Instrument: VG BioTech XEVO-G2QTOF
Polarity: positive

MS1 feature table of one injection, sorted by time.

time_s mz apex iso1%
143 320.170 1.6e3 -
143 384.115 5.5e2 -
143 384.110 6.6e2 -
143 158.961 1.7e3 -
143 158.117 1.8e3 15
144 155.034 8.7e2 -
144 169.049 1.1e3 13
144 403.215 6.0e2 -
144 331.081 6.0e2 -
144 306.153 8.2e2 -
145 532.218 9.6e2 -
145 113.059 5.9e2 -
145 177.057 5.9e2 -
145 155.034 1.4e3 -
145 320.166 7.8e2 -
145 137.024 6.9e2 -
145 532.204 1.5e3 24
145 138.054 1.1e3 -
145 320.169 7.2e2 -
146 177.054 9.6e2 -
146 163.037 6.7e2 -
146 320.173 7.8e2 -
147 393.107 7.1e2 -
147 164.070 1.7e3 -
147 402.217 7.5e2 -
147 482.205 7.4e2 -
147 338.133 5.6e2 -
147 660.171 7.6e2 -
147 691.197 7.8e2 -
148 165.110 5.8e2 -
148 499.116 6.1e2 -
148 283.165 6.0e2 -
148 365.121 9.8e2 -
148 705.169 6.4e2 -
148 337.093 6.5e2 -
149 165.113 6.6e2 -
149 499.121 9.8e2 -
149 709.185 8.3e2 -
149 692.185 6.4e2 -
149 481.194 8.2e2 -
149 705.156 8.1e2 -
149 499.124 8.5e2 23
149 355.155 7.6e2 -
149 372.218 6.9e2 -
149 518.128 6.2e2 36
149 691.188 1.6e3 -
150 372.225 7.1e2 -
150 660.178 6.4e2 -
150 365.124 5.9e2 -
150 337.092 8.6e2 -
150 676.245 7.4e2 -
150 130.965 6.7e2 -
150 709.198 1.2e3 -
151 789.200 1.0e3 -
151 158.113 7.3e2 -
151 337.096 6.0e2 -
151 517.145 9.3e2 -
151 158.117 1.1e3 -
151 705.173 8.0e2 -
151 707.192 5.7e2 -
151 515.127 1.1e3 -
151 517.134 1.3e3 -
151 789.220 7.1e2 -
152 417.202 1.0e3 22
152 240.159 1.7e3 -
152 402.211 1.2e3 -
153 515.120 8.0e2 -
153 417.206 7.3e2 -
153 128.950 5.6e2 -
153 209.159 5.3e2 -
153 209.151 7.3e2 -
153 691.174 7.1e2 31
154 355.108 7.1e2 -
154 547.193 5.9e2 -
154 135.102 9.6e2 -
154 477.218 6.0e2 -
154 135.097 5.4e2 -
154 707.187 5.4e2 -
154 122.096 1.8e3 10
155 418.243 1.6e3 -
155 515.109 6.0e2 -
155 139.039 5.4e2 -
155 335.111 1.9e3 -
155 517.136 1.1e3 42
155 207.050 9.9e2 -
156 180.099 7.1e2 -
156 113.059 8.9e2 -
156 515.117 1.2e3 -
156 306.155 9.2e2 -
156 130.966 6.2e2 -
157 169.122 6.5e2 -
158 789.208 6.9e2 -
158 517.136 1.5e3 -
158 172.096 5.9e2 -
158 224.129 1.2e3 -
158 151.112 1.0e3 -
159 393.063 5.9e2 -
159 660.246 1.1e3 -
159 709.183 1.1e3 -
159 691.184 1.0e3 -
159 707.177 7.7e2 -
159 710.218 6.1e2 -
159 137.060 7.4e2 -
159 515.111 1.0e3 -
159 660.252 1.1e3 -
159 449.040 6.2e2 36
160 353.087 1.5e3 -
160 496.234 1.1e3 -
160 1116.198 7.1e2 -
160 193.132 7.0e2 -
160 763.122 6.1e2 -
160 707.183 9.6e2 -
160 390.176 1.1e3 14
160 242.140 7.1e2 -
161 239.095 1.6e3 -
161 184.066 6.0e2 22
161 184.069 9.4e2 -
161 288.018 5.4e2 -
161 133.028 8.1e2 -
161 763.112 5.8e2 40
161 357.100 5.7e2 -
161 496.235 1.3e3 15
161 248.127 7.4e2 19
161 1116.200 9.4e2 -
161 354.093 6.5e2 -
161 393.059 1.8e3 19
161 1116.232 6.6e2 -
161 762.105 6.5e2 -
161 499.115 6.2e2 -
161 145.028 1.5e3 11
161 353.090 1.4e3 -
161 325.085 8.6e2 -
161 1118.213 6.4e2 53
161 497.116 5.8e2 -
162 325.095 1.1e3 21
162 496.242 8.8e2 22
162 1115.205 6.4e2 -
162 125.059 6.0e2 -
162 335.072 5.5e2 -
162 248.131 6.4e2 -
162 337.092 1.3e3 -
162 390.168 6.4e2 -
162 357.100 5.6e2 -
162 762.115 7.3e2 -
162 325.091 1.5e3 -
162 499.129 8.1e2 -
162 1117.210 1.3e3 -
163 393.059 1.8e3 -
163 515.125 8.2e2 -
163 1115.208 7.0e2 -
163 353.090 1.5e3 -
163 691.195 9.4e2 -
163 382.206 6.1e2 -
163 515.108 5.5e2 -
163 321.145 7.7e2 -
163 325.094 1.2e3 -
163 709.206 7.5e2 33
163 382.210 7.4e2 -
163 515.134 6.9e2 -
163 1013.940 7.4e2 122
163 354.092 6.0e2 -
163 165.044 1.2e3 -
164 165.040 7.2e2 -
164 325.090 1.7e3 10
164 517.139 1.3e3 -
164 709.198 1.1e3 -
164 325.094 1.2e3 -
164 266.156 9.7e2 -
164 339.156 9.4e2 -
164 382.202 8.6e2 -
164 1014.465 6.2e2 -
164 709.213 7.4e2 -
165 308.172 9.6e2 -
165 113.059 9.4e2 -
165 132.044 7.7e2 -
165 707.192 7.4e2 -
165 692.192 1.6e3 -
165 709.198 1.6e3 -
165 707.180 1.2e3 -
165 215.128 5.6e2 -
165 517.134 1.7e3 30
165 515.121 1.1e3 -
166 196.096 1.3e3 -
166 166.087 6.4e2 -
166 324.108 7.1e2 -
166 273.059 6.2e2 -
167 707.168 5.5e2 56
167 707.178 5.9e2 -
167 158.956 5.9e2 -
167 213.075 1.3e3 -
167 265.154 8.3e2 -
167 710.203 6.2e2 -
168 215.127 6.3e2 -
168 162.054 1.1e3 -
168 515.127 6.0e2 -
168 158.961 1.2e3 -
168 189.075 6.4e2 -
168 181.048 6.3e2 -
168 413.142 1.6e3 -
168 196.060 8.7e2 -
